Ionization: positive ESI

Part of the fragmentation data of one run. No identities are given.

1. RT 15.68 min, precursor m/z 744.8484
mz = np.array([226.9512, 200.9522, 225.0512, 472.8982, 430.9125, 336.9282, 242.9272, 362.9227, 198.9536, 253.9305, 540.8893, 453.9164, 333.0381, 381.9797, 200.9827, 675.9484, 408.9660, 474.9616, 544.8857, 404.9107, 623.2371, 392.9633])
intensity = np.array([100, 29, 18, 18, 17, 16, 13, 11, 10, 9, 8, 8, 7, 7, 6, 6, 6, 6, 6, 6, 6, 5])

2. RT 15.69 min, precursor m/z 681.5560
mz = np.array([681.5590, 226.9510, 303.2307, 495.2636, 495.2730, 200.9523, 225.0547, 253.1949, 408.9191, 663.4583, 295.2434, 361.0323, 439.2035, 201.1649, 216.9269, 430.9159, 304.2483, 496.9980, 362.9259, 243.2105, 379.3346, 379.3472])
intensity = np.array([100, 39, 27, 10, 8, 7, 6, 6, 6, 5, 5, 5, 5, 4, 4, 4, 4, 4, 3, 3, 3, 3])

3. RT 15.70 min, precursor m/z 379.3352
mz = np.array([337.9817, 195.1231, 203.0716, 337.9691, 203.0825, 226.8948, 258.9173, 200.8546, 377.3193, 194.9362, 249.8716, 199.0817, 211.1607, 335.1193, 243.0958, 221.0846, 246.1220, 267.9425, 288.9228, 204.8664, 212.9865, 270.8496])
intensity = np.array([100, 77, 73, 67, 58, 40, 39, 36, 36, 35, 31, 27, 27, 27, 27, 24, 24, 24, 24, 23, 23, 23])

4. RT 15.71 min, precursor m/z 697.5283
mz = np.array([226.9536, 697.5364, 288.9203, 225.0542, 424.9001, 293.0401, 362.9240, 220.9357, 200.9540, 232.9089, 430.9191, 394.9902, 216.9269, 381.0326, 450.8509, 446.8842, 220.9230, 420.8766, 294.9446, 449.0260, 498.9316, 558.8600])
intensity = np.array([100, 97, 61, 35, 23, 19, 19, 17, 15, 14, 13, 12, 11, 11, 11, 11, 11, 11, 10, 10, 10, 10])

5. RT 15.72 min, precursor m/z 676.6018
mz = np.array([379.3347, 380.3412, 379.3724, 226.9535, 200.9511, 200.9548, 309.2585, 381.3583, 381.3414, 404.9144, 199.1465, 253.1931, 472.8934, 540.8918, 381.3812, 295.2416])
intensity = np.array([100, 24, 12, 8, 6, 6, 5, 4, 3, 3, 3, 3, 3, 2, 2, 2])

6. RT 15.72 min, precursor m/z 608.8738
mz = np.array([226.9530, 336.9265, 200.9542, 225.0544, 404.9160, 472.8963, 198.9568, 362.9347, 294.9348, 311.0403, 473.8996, 383.0156, 247.0391, 220.9562, 242.9321, 311.2904, 352.8956, 362.9167, 216.9204, 218.9230, 404.9539, 515.9156])
intensity = np.array([100, 85, 75, 59, 48, 28, 20, 16, 13, 12, 11, 10, 9, 9, 9, 9, 9, 9, 8, 8, 8, 8])

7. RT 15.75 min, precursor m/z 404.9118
mz = np.array([200.9516, 379.0195, 226.9499, 267.1047, 337.1260, 379.0444, 243.0433, 266.8961, 220.9356, 373.1722, 194.9349, 253.9427, 338.8878, 219.2107, 377.9633, 259.1899, 265.0836, 323.3317, 359.0810, 201.1281, 237.1514, 249.9433])
intensity = np.array([100, 20, 19, 18, 16, 15, 14, 13, 13, 13, 12, 12, 12, 11, 11, 10, 10, 10, 10, 10, 10, 10])

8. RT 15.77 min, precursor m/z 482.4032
mz = np.array([226.9503, 283.1776, 225.0538, 367.0556, 345.0620, 379.7988, 210.9792, 433.9827, 284.1786, 387.9843, 477.9384, 290.9216, 482.4087, 225.8834, 413.2774, 208.9399, 260.9624, 292.9124, 465.3619, 242.9980, 245.9083, 294.9332])
intensity = np.array([100, 68, 28, 19, 15, 13, 12, 11, 10, 10, 8, 8, 8, 8, 8, 7, 7, 7, 7, 7, 7, 7])

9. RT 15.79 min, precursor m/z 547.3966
mz = np.array([305.1371, 226.9516, 323.1512, 306.1451, 365.1438, 225.0526, 305.1770, 200.9517, 336.8027, 323.1003, 485.8394, 247.0315, 381.7979, 226.9674, 489.8219, 419.3557, 435.0476, 274.8916, 362.9337, 522.0581, 218.9411, 387.9834])
intensity = np.array([100, 58, 28, 20, 17, 17, 15, 11, 10, 9, 9, 9, 8, 8, 8, 7, 7, 7, 7, 6, 6, 6])

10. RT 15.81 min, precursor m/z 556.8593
mz = np.array([226.9513, 225.0539, 352.8985, 361.0304, 226.9787, 352.9130, 216.9208, 362.9252, 218.9196, 284.9921, 430.9157, 354.8990, 371.2234, 372.2265, 402.9145, 288.9202, 423.0052, 286.9501, 306.8955, 226.0548, 503.0071, 334.9316])
intensity = np.array([100, 49, 38, 23, 23, 23, 22, 20, 19, 19, 17, 12, 10, 10, 10, 9, 9, 9, 9, 9, 9, 8])

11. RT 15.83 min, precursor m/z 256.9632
mz = np.array([213.0624, 255.2323, 201.1346, 196.0565, 223.0967, 211.9066, 228.1044, 199.0968, 239.1476, 204.9693, 205.1973, 226.0537, 234.1201, 197.1060, 198.0399])
intensity = np.array([100, 94, 86, 81, 75, 69, 69, 64, 64, 58, 58, 50, 42, 28, 22])

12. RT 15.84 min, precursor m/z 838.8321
mz = np.array([226.9507, 362.9242, 430.9186, 702.8603, 702.8796, 566.8911, 634.8690, 565.5229, 294.9428, 551.5258, 361.0344, 226.9827, 242.9236, 362.9537, 498.9016, 770.8594, 551.5019, 656.9106, 838.8405, 216.9270, 420.0379, 227.9573])
intensity = np.array([100, 28, 10, 9, 8, 8, 8, 7, 6, 6, 5, 5, 5, 4, 4, 4, 4, 3, 3, 3, 3, 3])

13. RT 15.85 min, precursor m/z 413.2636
mz = np.array([226.9541, 413.2653, 210.9761, 345.0865, 225.0530, 278.9061, 329.0103, 395.3658, 250.0812, 232.9738, 208.9532, 369.8028, 411.3284, 195.1209, 259.1357, 380.1867, 200.9653, 205.9480, 217.1576, 209.1037, 213.9997, 242.9789])
intensity = np.array([100, 41, 30, 17, 16, 13, 13, 11, 9, 9, 8, 8, 8, 8, 7, 7, 7, 7, 7, 7, 7, 7])

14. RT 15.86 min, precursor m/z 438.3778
mz = np.array([239.1490, 300.8929, 232.9110, 240.1494, 240.1572, 195.1242, 244.9454, 323.8812, 225.0536, 387.9839, 371.1745, 245.1131, 303.8982, 380.1986, 277.9777, 197.0974, 305.1415, 288.9280, 297.0533, 306.8929, 208.8824, 216.9230])
intensity = np.array([100, 35, 34, 24, 15, 14, 12, 12, 12, 11, 11, 10, 9, 8, 8, 8, 8, 7, 7, 7, 7, 7])

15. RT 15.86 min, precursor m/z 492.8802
mz = np.array([288.9217, 226.9536, 225.0511, 218.9192, 283.1749, 288.9513, 327.0135, 216.9172, 270.3119, 220.9263, 352.8886, 327.0084, 200.9522, 356.9145, 239.9223, 345.7190, 289.9168, 428.2614, 289.9281, 306.8821, 329.2130, 217.9298])
intensity = np.array([100, 98, 83, 37, 30, 27, 23, 22, 18, 17, 17, 16, 14, 14, 11, 11, 11, 11, 10, 10, 10, 10])

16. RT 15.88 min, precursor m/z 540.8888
mz = np.array([336.9260, 200.9539, 226.9491, 225.0550, 404.9151, 327.2024, 335.0891, 362.9260, 216.9253, 268.9440, 267.0975, 242.9253, 226.9782, 288.9248, 472.9294, 308.8094, 201.9596, 227.9561, 267.0928, 327.1906, 379.0279, 216.9161])
intensity = np.array([100, 59, 48, 36, 24, 22, 17, 12, 12, 10, 9, 9, 8, 8, 7, 7, 7, 7, 7, 6, 6, 6])

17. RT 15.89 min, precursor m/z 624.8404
mz = np.array([226.9517, 430.9165, 216.9233, 420.8836, 226.9837, 225.0499, 362.9259, 225.0619, 352.8895, 361.0293, 200.9499, 200.9592, 220.9373, 489.8861, 336.9298, 424.8949, 242.9168, 402.9172, 227.9505, 420.9304, 284.9388, 352.9121])
intensity = np.array([100, 50, 46, 30, 28, 26, 26, 26, 18, 16, 15, 14, 14, 14, 13, 13, 12, 12, 11, 11, 11, 11])

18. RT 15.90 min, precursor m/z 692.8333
mz = np.array([226.9526, 430.9193, 200.9556, 420.8872, 225.0548, 216.9234, 362.9184, 361.0309, 424.8970, 490.8748, 472.9007, 265.0483, 294.9490, 352.8993, 677.7402, 216.9366, 564.9694, 420.9662, 554.9600, 220.9304, 247.0353, 402.9315])
intensity = np.array([100, 31, 28, 21, 19, 16, 14, 14, 14, 11, 11, 10, 9, 9, 9, 9, 9, 8, 8, 8, 7, 7])

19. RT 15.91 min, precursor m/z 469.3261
mz = np.array([245.1188, 245.1369, 283.1720, 200.9550, 246.1255, 469.3276, 226.9489, 263.1299, 247.1198, 246.1085, 284.1781, 467.3653, 291.1309, 413.2618, 286.1816, 346.9440, 352.9203, 466.5365, 245.1623, 272.9472, 197.0222, 257.2539])
intensity = np.array([100, 30, 23, 22, 20, 18, 11, 8, 7, 6, 5, 5, 5, 5, 5, 5, 4, 4, 4, 4, 4, 4])

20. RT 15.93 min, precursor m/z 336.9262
mz = np.array([245.1201, 225.0531, 289.0503, 217.8846, 267.0988, 303.3098, 200.9525, 199.8860, 246.1268, 244.8844, 248.8892, 278.9535, 293.0408, 335.1333, 253.9451, 263.1481, 269.0738, 234.8984, 253.8671, 231.9048, 305.1415, 255.8906])
intensity = np.array([100, 92, 19, 18, 18, 18, 16, 15, 11, 11, 11, 11, 11, 11, 10, 10, 10, 9, 9, 9, 9, 8])

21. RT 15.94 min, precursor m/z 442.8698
mz = np.array([306.8956, 344.9850, 309.8687, 242.9260, 293.0408, 291.2668, 414.1617, 304.9089, 440.1754, 226.9660, 250.9971, 337.3284, 427.2925, 306.9948, 210.9761, 256.9250, 263.1158, 236.9251, 292.9753, 326.8813, 364.1023, 234.8397])
intensity = np.array([100, 41, 38, 33, 31, 30, 25, 24, 24, 23, 22, 22, 22, 21, 21, 21, 21, 20, 20, 20, 20, 19])

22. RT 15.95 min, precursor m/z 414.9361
mz = np.array([226.9491, 413.2776, 216.9250, 387.9959, 278.9082, 288.9254, 346.0663, 327.0695, 232.9052, 210.9872, 268.1054, 269.0161, 413.4236, 345.0851, 351.2686, 268.0879, 280.8956, 210.9761, 251.1208, 243.0624, 344.8855, 279.0634])
intensity = np.array([100, 44, 24, 17, 17, 14, 13, 12, 12, 10, 10, 10, 10, 10, 10, 9, 9, 9, 9, 9, 9, 9])

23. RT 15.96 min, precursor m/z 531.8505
mz = np.array([226.9504, 225.0547, 362.9312, 361.0282, 489.8027, 232.9082, 329.2117, 288.9135, 226.8869, 200.9554, 464.9589, 384.9317, 521.8605, 326.9009, 330.9181, 363.7898, 529.4960, 430.9139, 224.0787, 272.9826, 294.7860, 471.8237])
intensity = np.array([100, 60, 29, 20, 18, 16, 15, 14, 14, 13, 12, 10, 10, 9, 9, 8, 8, 7, 7, 7, 7, 7])

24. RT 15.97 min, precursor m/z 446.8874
mz = np.array([226.9546, 242.9288, 225.0509, 413.9000, 241.0273, 320.9236, 324.9025, 232.9164, 308.8944, 380.7361, 236.9180, 323.1082, 216.9298, 265.0487, 309.9900, 324.9330, 362.9348, 211.2141, 262.9495, 285.2352, 252.9532, 333.1745])
intensity = np.array([100, 33, 26, 24, 20, 18, 17, 15, 15, 15, 14, 13, 13, 13, 13, 13, 13, 13, 13, 13, 12, 12])

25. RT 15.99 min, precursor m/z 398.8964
mz = np.array([262.9225, 245.1216, 263.1353, 200.9436, 246.1261, 226.9533, 397.2943, 300.8860, 271.1494, 292.1112, 272.9370, 277.2584, 329.2352, 372.2295, 327.0086, 301.0240, 339.1104, 207.0523, 258.8795, 343.1791, 197.0201, 254.9585])
intensity = np.array([100, 61, 44, 39, 39, 36, 32, 28, 24, 24, 22, 22, 22, 22, 22, 21, 21, 20, 19, 19, 19, 19])

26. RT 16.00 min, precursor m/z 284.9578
mz = np.array([216.9262, 225.0586, 251.1693, 226.8738, 195.0995, 267.2138, 196.0393, 253.1018, 266.2688, 223.1516, 247.1726, 251.1863, 227.0514, 245.1240, 251.2227, 247.1967, 227.0790, 239.0292, 283.1572, 267.2664, 269.2446, 201.0130])
intensity = np.array([100, 61, 40, 39, 38, 38, 37, 36, 34, 31, 31, 31, 30, 30, 29, 28, 26, 26, 26, 25, 25, 24])

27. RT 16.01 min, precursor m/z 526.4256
mz = np.array([327.2054, 225.0527, 226.9506, 256.9623, 226.9651, 198.9577, 275.8958, 315.0230, 247.0292, 294.9519, 320.9488, 524.3995, 469.3315, 334.9288, 327.0130, 334.8142, 523.5970, 350.8528, 361.0222, 430.9101, 483.9174, 250.2241])
intensity = np.array([100, 85, 82, 45, 44, 41, 41, 25, 24, 23, 23, 23, 23, 21, 20, 19, 19, 19, 17, 17, 17, 15])

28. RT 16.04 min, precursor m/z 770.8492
mz = np.array([226.9534, 430.9137, 498.8968, 498.9097, 566.8884, 225.0572, 362.9208, 200.9517, 634.8745, 288.9244, 216.9233, 497.0105, 496.9875, 333.0362, 294.9379, 242.9214, 198.9568, 361.0303, 432.9241, 362.9377, 306.8849, 363.9299])
intensity = np.array([100, 20, 14, 11, 11, 9, 9, 7, 7, 7, 6, 6, 6, 5, 4, 4, 4, 4, 4, 4, 4, 4])

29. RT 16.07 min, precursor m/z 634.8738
mz = np.array([226.9531, 362.9246, 430.9174, 225.0540, 498.8980, 294.9401, 226.0568, 361.0246, 497.0037, 216.9206, 336.8030, 200.9487, 242.9168, 227.9420, 293.0525, 198.9673, 295.0462, 226.9847, 265.0447, 362.9654, 216.9155, 311.0312])
intensity = np.array([100, 64, 53, 34, 10, 10, 9, 8, 8, 6, 5, 5, 5, 4, 4, 4, 4, 4, 4, 4, 4, 4])

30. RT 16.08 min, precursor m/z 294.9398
mz = np.array([225.0503, 226.9512, 203.0736, 226.0531, 219.2233, 243.1984, 212.0581, 217.1057, 219.1631, 293.2059, 203.0998, 203.1129, 203.8816, 208.0623, 259.1948, 225.1087, 254.0964, 205.0768, 255.9665, 252.8997, 278.0823, 225.2282])
intensity = np.array([100, 58, 39, 27, 15, 14, 11, 11, 11, 10, 10, 10, 10, 10, 10, 9, 9, 9, 9, 7, 6, 6])

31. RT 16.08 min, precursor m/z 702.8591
mz = np.array([226.9507, 430.9123, 362.9298, 498.8970, 225.0549, 566.8910, 227.9580, 430.9539, 294.9381, 361.0327, 431.9122, 395.0038, 520.9777, 498.9262, 267.0959, 226.9819, 226.0606, 288.9205, 634.8585, 242.9288, 216.9230, 564.9953])
intensity = np.array([100, 51, 21, 18, 12, 12, 9, 9, 6, 6, 6, 6, 5, 5, 5, 5, 5, 5, 4, 4, 4, 4])

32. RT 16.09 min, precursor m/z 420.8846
mz = np.array([226.9502, 216.9219, 225.0524, 198.9565, 239.1501, 218.9207, 239.1427, 200.9553, 214.9301, 365.1253, 226.9845, 284.9890, 285.9952, 245.1384, 276.9806, 365.1487, 222.9412, 225.1294, 278.8793, 302.8168, 355.0170, 355.0516])
intensity = np.array([100, 68, 65, 26, 21, 21, 21, 17, 17, 17, 15, 15, 14, 14, 14, 14, 13, 13, 13, 13, 13, 13])

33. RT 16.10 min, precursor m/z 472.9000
mz = np.array([200.9526, 226.9480, 336.9255, 379.0246, 225.0578, 268.9401, 294.9199, 270.9741, 225.0455, 361.0177, 374.9249, 288.9280, 367.0343, 430.8853, 249.2322, 253.1432, 290.8750, 447.0332, 447.9108, 198.9781, 201.9517, 292.8914])
intensity = np.array([100, 62, 50, 29, 29, 17, 16, 14, 9, 9, 9, 8, 8, 8, 8, 7, 7, 7, 7, 7, 7, 7])

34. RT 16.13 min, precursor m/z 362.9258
mz = np.array([226.9526, 225.0540, 294.9411, 227.9537, 360.3248, 209.8858, 203.2001, 201.8843, 226.0329, 194.8836, 225.1087, 226.0583, 258.1804, 290.7027, 295.2224, 329.2880, 227.9056, 325.1786, 271.1015, 243.1793, 298.9348, 333.2555])
intensity = np.array([100, 43, 7, 6, 6, 5, 5, 5, 5, 5, 5, 5, 5, 5, 5, 5, 4, 4, 4, 4, 4, 4])

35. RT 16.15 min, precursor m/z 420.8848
mz = np.array([226.9511, 216.9250, 218.9266, 239.1486, 216.9592, 261.8163, 319.9944, 217.0759, 267.0912, 344.9168, 235.9530, 205.9611, 390.2576, 219.0906, 354.7891, 363.1856, 198.9608, 217.0087, 236.8803, 280.9077, 342.8899, 379.0473])
intensity = np.array([100, 87, 25, 12, 10, 9, 9, 9, 8, 7, 7, 6, 6, 6, 6, 6, 6, 6, 6, 6, 6, 6])

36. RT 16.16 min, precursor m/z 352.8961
mz = np.array([245.1233, 203.0687, 320.6699, 216.9258, 338.3392, 242.8858, 225.0490, 251.1887, 287.0238, 226.9522, 254.0378, 283.2112, 291.9568, 199.0709, 246.1172, 226.8899, 319.2214, 267.9475, 336.2187, 351.2829, 217.0313, 227.0375])
intensity = np.array([100, 37, 29, 27, 26, 24, 23, 22, 21, 21, 21, 21, 21, 20, 20, 19, 19, 19, 18, 18, 17, 17])

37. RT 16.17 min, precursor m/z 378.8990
mz = np.array([296.9386, 226.8933, 254.8925, 337.9768, 319.9630, 252.9532, 242.9120, 207.8846, 216.9659, 267.1121, 333.0447, 267.1030, 234.1552, 326.9753, 275.0478, 218.8663, 245.1096, 195.1359, 241.1973, 253.9646, 294.9437, 324.9522])
intensity = np.array([100, 93, 76, 50, 49, 47, 42, 39, 36, 36, 36, 35, 34, 34, 33, 30, 30, 29, 29, 29, 29, 29])

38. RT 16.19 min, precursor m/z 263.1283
mz = np.array([203.0755, 197.0220, 204.0717, 213.0222, 201.0217, 218.0993, 207.0677, 221.1050, 241.8753, 245.1168, 205.0701, 199.0320, 205.0833, 222.0849, 219.1676, 202.9667, 247.8156, 204.2249, 205.9172, 208.2589, 260.8041, 217.0989])
intensity = np.array([100, 42, 25, 24, 22, 22, 22, 19, 19, 19, 19, 17, 16, 16, 14, 12, 12, 10, 10, 10, 10, 9])

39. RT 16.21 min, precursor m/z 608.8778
mz = np.array([336.9261, 226.9516, 200.9510, 404.9196, 362.9319, 265.0470, 225.0552, 270.9774, 430.9117, 472.8973, 226.9742, 288.9254, 361.0372, 404.8994, 267.0976, 338.9633, 540.8946, 216.9289, 267.0877, 403.0680, 566.8950, 225.0655])
intensity = np.array([100, 97, 49, 34, 28, 24, 23, 21, 20, 19, 16, 16, 15, 15, 14, 14, 12, 11, 11, 11, 11, 10])

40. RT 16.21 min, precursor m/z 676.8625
mz = np.array([226.9501, 404.9127, 381.3537, 200.9499, 472.8979, 225.0544, 540.8892, 379.3371, 242.9293, 430.9095, 663.4536, 357.0164, 336.9189, 336.9310, 294.9327, 247.0360, 380.0165, 201.1621, 362.9172, 608.9083, 311.0388, 320.9478])
intensity = np.array([100, 77, 76, 62, 45, 32, 30, 26, 24, 22, 21, 20, 16, 15, 14, 12, 11, 11, 11, 11, 11, 11])

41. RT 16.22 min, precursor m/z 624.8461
mz = np.array([226.9505, 420.8831, 225.0534, 216.9216, 362.9282, 352.8966, 422.8843, 294.9369, 265.0498, 424.8911, 361.0316, 430.9209, 284.9587, 293.0405, 444.9807, 569.3808, 247.0362, 226.9779, 350.9929, 488.8728, 497.0179, 257.2568])
intensity = np.array([100, 78, 63, 56, 47, 44, 34, 33, 22, 22, 22, 19, 19, 18, 18, 17, 16, 15, 15, 15, 13, 13])

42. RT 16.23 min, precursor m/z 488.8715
mz = np.array([226.9511, 216.9229, 218.9201, 225.0581, 198.9553, 226.0535, 284.9631, 284.9932, 355.0125, 453.3723, 226.9763, 395.0059, 390.7295, 217.0561, 284.9502, 439.0584, 300.8992, 348.0026, 352.8818, 352.8963, 284.9063, 305.0345])
intensity = np.array([100, 53, 29, 29, 11, 11, 11, 11, 11, 10, 10, 10, 9, 9, 8, 8, 8, 8, 7, 7, 7, 7])

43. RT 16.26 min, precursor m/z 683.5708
mz = np.array([683.5779, 226.9534, 225.0520, 303.2285, 361.0294, 216.9242, 226.9668, 420.8788, 420.8936, 430.9175, 681.5568, 198.9564, 200.9469, 226.0503, 549.8530, 362.9194, 665.4763, 247.0385, 220.9411, 374.9629, 477.9144, 414.9988])
intensity = np.array([100, 58, 29, 16, 15, 14, 14, 13, 12, 12, 10, 10, 10, 8, 8, 8, 8, 8, 7, 7, 7, 7])

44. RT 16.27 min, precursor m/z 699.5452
mz = np.array([226.9517, 430.9128, 498.8980, 362.9290, 225.0556, 699.5552, 226.9715, 200.9544, 216.9218, 566.8824, 267.1032, 424.8889, 361.0299, 424.9145, 498.9219, 225.0926, 288.9071, 362.9581, 504.8696, 220.9468, 288.9197, 571.0265])
intensity = np.array([100, 63, 37, 30, 28, 21, 19, 14, 14, 14, 11, 10, 8, 8, 8, 7, 7, 7, 7, 6, 6, 6])

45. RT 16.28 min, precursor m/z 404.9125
mz = np.array([200.9518, 195.1228, 271.0490, 334.9651, 223.0921, 344.9679, 223.1104, 270.8772, 299.2180, 314.9255, 197.0222, 210.1364, 221.1278, 259.1479, 269.9584, 272.9395, 325.8690, 381.0646, 336.9320, 225.0582, 307.2361, 332.9453])
intensity = np.array([100, 27, 15, 14, 13, 13, 13, 13, 12, 12, 12, 12, 12, 12, 12, 12, 12, 11, 11, 10, 10, 10])

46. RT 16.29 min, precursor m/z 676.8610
mz = np.array([381.3515, 226.9519, 382.3587, 255.2091, 472.9007, 200.9491, 336.9264, 404.9108, 379.0279, 281.2436, 256.2122, 661.5990, 263.2398, 381.3969, 257.2247, 540.8876, 362.9294, 225.0574, 361.0331, 381.4171, 311.2749, 430.9093])
intensity = np.array([100, 35, 30, 25, 19, 15, 15, 12, 11, 10, 10, 9, 8, 8, 8, 7, 6, 6, 6, 6, 6, 5])

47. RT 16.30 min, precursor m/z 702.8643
mz = np.array([226.9510, 430.9116, 362.9226, 498.8957, 225.0558, 361.0266, 566.8890, 700.5452, 200.9509, 430.9493, 293.0418, 431.9230, 294.9421, 383.0083, 265.0435, 634.8670, 699.5339, 288.9242, 226.9890, 362.0327, 247.0341, 432.9165])
intensity = np.array([100, 58, 23, 21, 18, 16, 12, 11, 8, 8, 7, 7, 7, 6, 6, 6, 5, 5, 5, 5, 5, 4])

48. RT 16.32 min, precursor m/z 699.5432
mz = np.array([226.9530, 430.9145, 225.0533, 699.5443, 362.9321, 498.8982, 566.8848, 361.0344, 200.9536, 294.9373, 634.8677, 247.0368, 265.0452, 226.9782, 288.9072, 320.9515, 492.9993, 242.9324, 444.9919, 218.0020, 220.9389, 466.8154])
intensity = np.array([100, 62, 37, 37, 28, 16, 16, 12, 10, 10, 10, 9, 7, 7, 6, 6, 6, 5, 5, 5, 4, 4])

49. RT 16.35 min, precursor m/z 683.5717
mz = np.array([683.5750, 226.9529, 430.9142, 225.0545, 303.2280, 361.0272, 200.9500, 383.3480, 355.0669, 382.3583, 362.9140, 265.0461, 300.8779, 247.0378, 495.2693, 503.4772, 288.9234, 203.0726, 267.1050, 664.4540, 306.8868, 226.9826])
intensity = np.array([100, 25, 11, 11, 7, 6, 5, 4, 4, 4, 4, 3, 3, 3, 3, 3, 3, 3, 3, 3, 3, 3])

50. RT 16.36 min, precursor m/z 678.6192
mz = np.array([381.3513, 382.3529, 226.9497, 255.2106, 200.9516, 225.0538, 472.8994, 256.2150, 263.2346, 362.9261, 336.9269, 404.9148, 663.4629, 226.9654, 229.1946, 661.5854, 336.9386, 245.2229, 663.4464, 215.1807, 257.2213, 379.3382])
intensity = np.array([100, 28, 23, 18, 11, 10, 9, 7, 6, 5, 5, 5, 5, 5, 4, 4, 4, 4, 4, 4, 4, 4])

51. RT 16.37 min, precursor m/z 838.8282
mz = np.array([226.9527, 362.9250, 362.9298, 702.8593, 430.9105, 566.8849, 294.9411, 634.8738, 361.0288, 226.9824, 838.8373, 770.8541, 498.9034, 364.9264, 225.0444, 242.9192, 415.8620, 300.8912, 227.9541, 474.9744, 335.9140, 200.9471])
intensity = np.array([100, 22, 19, 15, 13, 12, 11, 11, 11, 9, 6, 5, 5, 4, 4, 4, 4, 4, 4, 4, 3, 3])

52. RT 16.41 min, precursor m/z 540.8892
mz = np.array([200.9520, 336.9250, 226.9513, 327.2000, 404.9063, 225.0575, 335.0287, 216.9205, 227.9551, 487.8123, 472.8958, 404.0702, 265.0446, 487.7942, 256.9639, 336.9514, 414.8758, 293.0460, 402.8832, 226.9859, 277.7928, 381.0233])
intensity = np.array([100, 95, 56, 42, 30, 28, 20, 15, 14, 14, 12, 11, 11, 11, 10, 10, 10, 10, 9, 9, 9, 9])

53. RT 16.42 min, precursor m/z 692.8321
mz = np.array([226.9507, 225.0544, 395.3700, 200.9550, 226.9698, 362.9259, 362.9392, 488.8747, 424.8983, 556.8646, 420.9041, 430.9118, 361.0331, 420.8880, 488.8877, 445.0043, 226.9892, 404.9120, 225.0708, 267.1010, 461.9213, 352.8968])
intensity = np.array([100, 28, 27, 27, 23, 18, 16, 16, 16, 16, 15, 15, 15, 14, 13, 10, 9, 9, 8, 8, 8, 7])

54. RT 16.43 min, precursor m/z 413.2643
mz = np.array([226.9529, 225.0529, 413.2650, 387.9891, 345.0719, 387.9836, 210.9783, 345.0866, 271.1566, 325.0116, 317.9487, 397.3355, 216.9284, 253.0213, 269.0055, 316.2090, 210.9116, 262.0417, 367.0554, 392.8687, 288.9305, 289.9097])
intensity = np.array([100, 50, 39, 38, 31, 27, 26, 25, 20, 17, 15, 15, 14, 13, 12, 12, 12, 11, 11, 11, 11, 11])

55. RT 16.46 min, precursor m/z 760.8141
mz = np.array([226.9513, 216.9234, 225.0575, 200.9521, 420.8836, 430.9105, 430.9164, 198.9594, 488.8751, 352.9034, 288.9224, 404.9061, 362.9223, 556.8483, 329.2367, 361.0488, 622.9003, 556.8590, 320.9572, 340.9634, 336.9311, 284.9157])
intensity = np.array([100, 20, 17, 17, 12, 12, 10, 9, 8, 8, 8, 7, 7, 7, 7, 6, 6, 6, 5, 5, 5, 5])

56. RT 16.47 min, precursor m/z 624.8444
mz = np.array([226.9507, 225.0589, 352.8989, 362.9344, 420.8790, 430.9091, 293.0364, 361.0320, 216.9208, 225.0484, 361.0204, 354.9012, 220.9388, 424.9089, 265.0387, 404.9178, 336.9247, 288.9182, 284.9528, 198.9677, 243.2331, 293.8995])
intensity = np.array([100, 25, 22, 21, 21, 20, 19, 17, 15, 14, 14, 13, 13, 12, 11, 11, 11, 10, 9, 9, 9, 9])

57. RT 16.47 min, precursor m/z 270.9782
mz = np.array([225.0533, 207.1095, 220.1250, 207.1227, 226.2309, 198.1885, 226.0559, 228.9212, 238.1117, 203.0692, 255.0831, 207.0831, 255.8857, 255.1149, 198.0269, 269.2596, 210.1941, 219.1835, 227.0582, 258.7661, 240.8217, 225.9178])
intensity = np.array([100, 13, 12, 12, 12, 11, 11, 11, 11, 11, 11, 10, 10, 9, 8, 8, 7, 7, 7, 7, 6, 5])

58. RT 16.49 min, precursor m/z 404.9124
mz = np.array([200.9531, 216.9302, 200.9866, 311.0333, 225.9151, 218.9184, 267.0950, 225.0466, 270.8621, 263.2349, 195.1230, 242.9024, 226.9512, 263.8985, 379.0256, 231.9001, 299.0697, 337.3186, 358.9243, 388.2099, 200.9674, 227.8501])
intensity = np.array([100, 46, 35, 34, 33, 31, 31, 24, 23, 21, 19, 19, 18, 18, 18, 17, 17, 17, 17, 17, 16, 16])

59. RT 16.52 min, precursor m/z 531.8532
mz = np.array([226.9532, 225.0557, 361.0273, 200.9499, 362.9291, 336.8061, 247.0386, 198.9588, 225.0710, 288.9187, 453.7797, 336.9277, 430.9071, 242.9224, 489.7840, 327.0184, 464.9655, 430.9243, 444.9789, 362.0209, 330.8106, 226.8937])
intensity = np.array([100, 42, 32, 27, 22, 21, 15, 14, 14, 14, 14, 14, 11, 11, 11, 10, 10, 10, 10, 9, 9, 8])

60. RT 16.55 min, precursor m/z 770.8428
mz = np.array([226.9515, 362.9285, 498.8932, 430.9092, 566.8857, 225.0512, 566.9082, 498.9157, 294.9323, 226.9738, 497.0119, 200.9579, 294.9276, 361.0240, 499.9125, 216.9228, 361.0408, 227.9515, 226.0467, 226.0606, 220.9343, 383.0099])
intensity = np.array([100, 19, 18, 15, 13, 11, 8, 7, 7, 6, 5, 5, 5, 4, 4, 3, 3, 3, 3, 3, 3, 3])

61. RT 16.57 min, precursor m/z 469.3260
mz = np.array([245.1185, 246.1187, 283.1811, 225.0531, 469.3243, 226.9486, 226.8968, 354.8246, 200.9627, 335.0912, 267.1212, 336.7831, 247.1124, 424.1307, 272.9471, 222.8589, 338.7988, 259.2342, 282.8841, 335.7865, 226.9066, 367.2783])
intensity = np.array([100, 22, 19, 16, 15, 6, 6, 4, 4, 4, 4, 4, 4, 4, 4, 3, 3, 3, 3, 3, 3, 3])

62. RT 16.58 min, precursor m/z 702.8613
mz = np.array([226.9513, 430.9122, 362.9245, 498.9030, 226.9706, 225.0531, 361.0284, 566.8904, 200.9489, 430.9467, 293.0494, 496.9956, 227.9575, 265.0392, 499.9076, 333.0388, 432.9175, 634.8771, 368.8748, 242.9268, 294.9356, 362.0357])
intensity = np.array([100, 77, 31, 17, 14, 14, 12, 10, 7, 7, 7, 6, 5, 5, 5, 5, 5, 4, 4, 4, 4, 4])

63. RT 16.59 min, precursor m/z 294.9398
mz = np.array([226.9502, 225.0523, 203.0704, 225.0673, 238.1424, 267.0962, 224.2367, 251.1595, 226.9798, 262.1309, 212.1071, 228.9513, 276.2371, 276.1608, 281.0487, 221.0799, 218.0970, 262.1160, 257.0796, 233.1793, 293.2163, 293.0852])
intensity = np.array([100, 45, 31, 10, 8, 7, 7, 7, 6, 6, 6, 6, 6, 5, 5, 5, 5, 5, 5, 5, 5, 4])
